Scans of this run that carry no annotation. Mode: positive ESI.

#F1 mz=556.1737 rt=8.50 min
199.1332,19
207.0303,16
223.0629,81
224.0629,17
225.0423,33
267.0001,15
281.0500,25
285.0123,50
299.0608,48
311.2945,24
355.0706,100
356.0692,29
357.0726,18
371.0990,15

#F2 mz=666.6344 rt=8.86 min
153.0047,5
309.2768,12
311.2956,100
312.2981,18
313.3128,6
391.2992,6
664.6630,6
666.6404,22

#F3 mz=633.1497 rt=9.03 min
223.0636,5
225.0660,2
227.0585,2
283.0537,2
283.2621,4
287.0053,2
299.0590,4
301.0565,3
311.2958,2
343.0148,2
355.0695,5
356.0725,4
357.0672,9
633.1499,100

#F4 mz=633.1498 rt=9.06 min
73.0471,2
223.0639,5
225.0574,3
283.2610,3
285.0099,4
299.0644,3
301.0620,6
311.2951,4
355.0685,5
356.0716,6
357.0701,10
358.0674,4
373.0966,3
633.1505,100

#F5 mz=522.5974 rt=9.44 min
522.5986,100

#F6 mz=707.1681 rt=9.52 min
223.0633,4
224.0684,2
225.0584,3
285.0093,2
299.0615,3
300.0634,2
301.0663,2
355.0674,5
356.0699,4
357.0685,9
358.0658,3
359.0283,2
360.0290,2
707.1688,100

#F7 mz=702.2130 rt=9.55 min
149.0451,13
223.0636,48
225.0449,18
281.0506,13
285.0161,17
299.0630,27
341.0195,19
355.0688,100
356.0700,41
357.0666,22
359.0291,52
360.0249,12
371.1025,14
429.0818,16

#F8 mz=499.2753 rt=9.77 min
80.9473,8
162.9037,6
184.8852,10
285.8141,6
381.3026,6
497.3834,15
499.2722,100

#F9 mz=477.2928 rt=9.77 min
80.9489,7
91.0541,6
147.1187,8
177.0093,6
184.8874,5
251.0531,7
253.0426,100
254.0455,8
309.1043,66
310.1110,16
327.1168,6
365.1680,38
366.1725,9
461.2606,7

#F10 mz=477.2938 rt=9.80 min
147.1182,13
251.0449,6
253.0441,100
254.0469,11
271.0550,8
307.1082,7
309.1057,44
310.1043,13
365.1686,25
474.3535,6
475.3412,5

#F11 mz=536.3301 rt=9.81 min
253.0419,39
281.2954,9
282.2807,100
283.2805,19
299.3070,9
309.1034,54
310.1132,10
327.1168,9
365.1676,53
366.1686,14
421.2298,13
426.8022,8
497.2826,7
499.2698,22

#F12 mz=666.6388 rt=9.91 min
162.9088,5
283.2739,9
284.8129,11
309.2765,11
311.2925,100
312.2979,27
495.2669,9
664.6179,7
666.6398,11

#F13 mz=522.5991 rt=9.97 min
190.9022,8
522.5974,100

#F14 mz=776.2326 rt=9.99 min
223.0632,28
267.0021,10
281.0502,19
285.0096,12
299.0634,29
341.0161,10
355.0707,100
356.0734,29
357.0682,15
359.0281,25
360.0308,10
371.1016,37
372.1027,13
429.0874,25

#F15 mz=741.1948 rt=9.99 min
149.0452,37
167.0550,26
221.0850,23
239.0949,32
281.0519,49
282.0521,21
299.0620,100
300.0616,23
341.0182,33
344.9762,22
355.0672,33
359.0274,66
360.0293,21
415.0368,32

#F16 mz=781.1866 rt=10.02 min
223.0620,9
299.0664,4
300.0656,3
301.0612,5
343.0172,4
355.0687,10
356.0716,11
357.0699,14
358.0704,6
359.0260,4
360.0302,4
372.1037,3
431.0881,4
781.1840,100

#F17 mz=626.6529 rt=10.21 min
223.0664,5
248.9807,4
414.9809,5
456.9900,11
477.0005,7
478.0048,5
478.9921,5
541.0048,11
542.0143,5
559.0176,6
621.9973,4
623.0309,100
624.0317,77
625.0350,6

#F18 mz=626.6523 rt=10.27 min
190.8995,6
393.9670,4
476.0013,4
476.9953,4
477.9912,6
540.0040,7
541.0054,11
542.0114,7
559.0143,6
560.0284,5
622.0281,4
623.0331,100
624.0328,74
625.0378,11

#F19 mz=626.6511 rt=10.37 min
190.9007,9
191.9004,4
342.7747,4
352.9428,4
371.1594,4
414.9872,5
541.0135,7
542.0017,10
559.0186,4
623.0311,100
624.0347,67
625.0402,11

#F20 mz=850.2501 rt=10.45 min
223.0633,22
281.0509,15
285.0110,15
299.0620,28
341.0172,16
355.0703,100
356.0712,34
357.0693,17
359.0293,28
371.1018,40
372.1019,11
429.0895,22
430.0891,11
445.1201,11

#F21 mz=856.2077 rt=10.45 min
223.0670,8
299.0615,11
301.0602,11
355.0715,23
356.0696,22
357.0683,33
358.0664,16
359.0291,7
360.0296,7
361.0295,8
371.0982,9
372.1032,8
373.0940,11
856.2098,100

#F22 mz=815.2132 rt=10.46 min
149.0439,18
167.0548,18
221.0848,25
225.0423,32
239.0938,41
266.9992,18
281.0505,41
285.0101,27
299.0600,51
300.0616,21
355.0698,100
356.0713,48
359.0241,14
415.0378,12

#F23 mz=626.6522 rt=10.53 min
190.9017,9
352.9648,4
355.0668,5
395.9670,4
456.9930,4
478.9959,5
479.9826,6
540.0114,5
541.0136,15
542.0087,5
559.0225,8
623.0323,100
624.0314,73
625.0372,10

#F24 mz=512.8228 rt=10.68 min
226.2188,15
253.2594,14
254.2479,100
255.2500,30
271.2769,13
272.2757,8
281.3000,11
282.2793,91
283.2843,36
299.3022,12
300.3132,7
310.3155,8
311.3137,6
336.7999,7

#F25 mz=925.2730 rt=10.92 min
223.0643,22
281.0515,14
299.0616,28
355.0692,100
356.0724,39
357.0682,19
359.0295,32
371.1007,48
372.1026,20
373.0945,13
429.0887,37
430.0876,14
445.1187,17
922.0068,12

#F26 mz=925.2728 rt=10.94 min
223.0642,15
281.0514,14
299.0627,24
341.0216,18
355.0699,100
356.0715,37
357.0702,25
359.0319,23
371.1020,47
372.1001,14
429.0889,36
430.0898,18
445.1191,14
922.0084,26

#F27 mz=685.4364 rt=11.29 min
685.2814,1
685.4368,100
685.6437,1

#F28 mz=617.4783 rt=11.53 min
331.9549,2
393.9619,4
413.9809,3
457.9769,3
477.9862,4
540.0092,12
558.0129,5
559.5179,100
560.5203,38
561.5342,10
615.5906,8

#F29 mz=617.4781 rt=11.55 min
415.9764,3
455.9953,2
475.9906,5
477.9832,4
540.0071,17
558.0192,5
559.5193,100
560.5215,39
561.5253,10
615.5760,10

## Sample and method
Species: Acinonyx jubatus
Mass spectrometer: maXis
Preparation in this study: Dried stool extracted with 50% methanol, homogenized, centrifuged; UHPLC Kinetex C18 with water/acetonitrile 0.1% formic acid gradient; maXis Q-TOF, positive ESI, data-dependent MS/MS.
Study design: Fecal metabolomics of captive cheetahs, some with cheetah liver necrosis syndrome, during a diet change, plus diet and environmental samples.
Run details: material: feces; treatment: Special Beef diet; health: healthy
Dataset: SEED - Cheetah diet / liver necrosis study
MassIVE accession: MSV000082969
